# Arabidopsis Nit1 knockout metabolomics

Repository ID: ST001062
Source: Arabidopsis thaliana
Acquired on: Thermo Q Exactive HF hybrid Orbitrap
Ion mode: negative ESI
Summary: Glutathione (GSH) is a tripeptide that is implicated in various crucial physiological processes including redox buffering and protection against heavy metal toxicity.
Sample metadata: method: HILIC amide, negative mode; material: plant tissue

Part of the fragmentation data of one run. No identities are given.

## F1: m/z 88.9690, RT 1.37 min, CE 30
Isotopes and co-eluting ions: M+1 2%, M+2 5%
59.0125: 17
60.9740: 499
88.9690: 999

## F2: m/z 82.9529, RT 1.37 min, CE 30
66.9579: 73
82.9529: 999

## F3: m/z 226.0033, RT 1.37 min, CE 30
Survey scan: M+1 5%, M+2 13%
50.8970: 25
57.9743: 398
63.9611: 999
162.0036: 30
226.0033: 998

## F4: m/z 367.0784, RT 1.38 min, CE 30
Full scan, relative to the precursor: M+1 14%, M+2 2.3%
61.9870: 999
212.5881: 40

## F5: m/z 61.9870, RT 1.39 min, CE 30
61.9870: 999

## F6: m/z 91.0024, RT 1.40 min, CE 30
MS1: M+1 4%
55.0331: 999

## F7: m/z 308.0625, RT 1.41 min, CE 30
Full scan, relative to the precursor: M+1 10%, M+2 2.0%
61.9870: 999
245.0309: 40

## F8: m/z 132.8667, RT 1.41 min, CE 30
66.9514: 7
71.0127: 14
107.0982: 6
115.0025: 33
132.8668: 999

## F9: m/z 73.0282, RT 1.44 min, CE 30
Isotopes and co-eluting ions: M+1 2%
55.6080: 230
73.0283: 999

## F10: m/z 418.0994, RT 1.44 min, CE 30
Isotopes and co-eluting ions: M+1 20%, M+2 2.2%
61.9870: 999

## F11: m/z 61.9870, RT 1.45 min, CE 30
61.9870: 999

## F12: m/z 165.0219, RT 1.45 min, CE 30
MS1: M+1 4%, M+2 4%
63.9611: 150
78.9847: 999
121.0285: 134
139.0393: 21
165.0197: 119

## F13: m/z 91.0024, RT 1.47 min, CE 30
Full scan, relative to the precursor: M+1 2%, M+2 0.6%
67.4843: 943
68.6877: 999

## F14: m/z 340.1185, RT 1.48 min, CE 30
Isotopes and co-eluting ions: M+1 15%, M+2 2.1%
61.9870: 999

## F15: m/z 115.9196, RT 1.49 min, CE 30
61.0215: 135
65.9467: 141
66.9666: 143
115.9198: 999

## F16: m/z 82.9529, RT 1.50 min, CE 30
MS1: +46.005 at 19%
66.9579: 75
82.9529: 999

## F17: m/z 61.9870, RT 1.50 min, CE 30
61.9870: 999

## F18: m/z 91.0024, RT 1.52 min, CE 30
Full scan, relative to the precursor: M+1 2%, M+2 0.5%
53.3568: 861
65.7908: 999
78.9624: 717
83.2383: 797

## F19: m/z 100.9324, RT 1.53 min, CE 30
57.0332: 53
59.0123: 11
68.9546: 11
73.0281: 44
100.9324: 999

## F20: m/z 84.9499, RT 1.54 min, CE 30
68.9549: 64
84.9499: 999

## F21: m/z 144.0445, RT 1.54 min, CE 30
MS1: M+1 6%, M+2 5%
144.0445: 999

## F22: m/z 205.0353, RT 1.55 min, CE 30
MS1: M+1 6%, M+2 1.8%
59.0126: 212
71.0125: 215
72.9918: 112
73.0282: 21
74.9277: 18
75.0073: 141
83.0126: 29
87.0075: 132
99.0076: 136
101.0232: 21
111.0080: 40
115.0027: 360
117.0186: 28
124.9872: 20
127.0025: 26
129.0181: 30
135.8331: 18
142.9977: 120
145.0138: 26
154.9974: 83
162.0302: 78
163.0252: 175
173.0091: 26
175.0242: 22
205.0363: 999

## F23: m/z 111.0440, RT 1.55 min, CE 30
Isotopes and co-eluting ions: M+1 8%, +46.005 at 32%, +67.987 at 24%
51.2309: 938
53.4317: 999
55.3777: 920
55.5662: 927
59.3370: 884
67.8701: 966

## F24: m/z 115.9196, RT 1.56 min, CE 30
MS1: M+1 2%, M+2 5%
72.0158: 355
89.0133: 268
115.9197: 999

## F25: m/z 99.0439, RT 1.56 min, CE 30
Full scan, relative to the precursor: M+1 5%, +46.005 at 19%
71.0126: 999
85.9453: 252

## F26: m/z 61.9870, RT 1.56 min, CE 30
61.9870: 999

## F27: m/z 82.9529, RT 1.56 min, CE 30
66.9579: 79
82.9529: 999

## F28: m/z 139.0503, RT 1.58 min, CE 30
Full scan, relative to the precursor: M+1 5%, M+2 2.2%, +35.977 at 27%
64.0168: 21
92.9113: 22
95.0239: 999
139.0503: 290

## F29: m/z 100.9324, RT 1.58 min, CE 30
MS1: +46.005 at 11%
59.0124: 55
73.0282: 78
100.9324: 999

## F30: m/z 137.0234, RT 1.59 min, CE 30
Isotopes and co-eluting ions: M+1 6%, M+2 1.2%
93.0334: 999
137.0236: 271

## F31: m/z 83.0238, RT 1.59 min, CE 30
66.9579: 771
83.0238: 999

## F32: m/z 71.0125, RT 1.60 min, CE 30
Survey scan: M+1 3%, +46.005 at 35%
53.0019: 43
67.8076: 28
71.0125: 999

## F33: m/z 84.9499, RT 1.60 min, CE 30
68.9549: 69
84.9499: 999

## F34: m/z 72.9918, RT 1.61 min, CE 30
52.3027: 34
55.1953: 33
55.5826: 31
55.6109: 38
55.9394: 34
57.3244: 33
57.8007: 38
61.2994: 37
62.3042: 42
62.8330: 37
63.7123: 37
64.3180: 42
65.3280: 36
65.5258: 42
67.5864: 32
68.4543: 34
71.0464: 32
72.9918: 999

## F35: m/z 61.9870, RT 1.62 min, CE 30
61.9870: 999

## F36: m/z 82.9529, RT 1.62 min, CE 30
66.9579: 71
82.9529: 999

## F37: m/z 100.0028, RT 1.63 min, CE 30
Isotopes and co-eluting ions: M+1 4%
57.5900: 38
57.5937: 41
72.9918: 999

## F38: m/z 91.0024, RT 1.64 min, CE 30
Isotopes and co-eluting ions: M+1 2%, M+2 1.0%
59.0869: 999

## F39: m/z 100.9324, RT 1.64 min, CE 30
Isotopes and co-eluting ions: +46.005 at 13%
59.0124: 67
71.0125: 31
73.0279: 99
73.0819: 15
100.9323: 999

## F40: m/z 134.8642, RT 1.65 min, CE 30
134.8643: 999
134.8933: 87
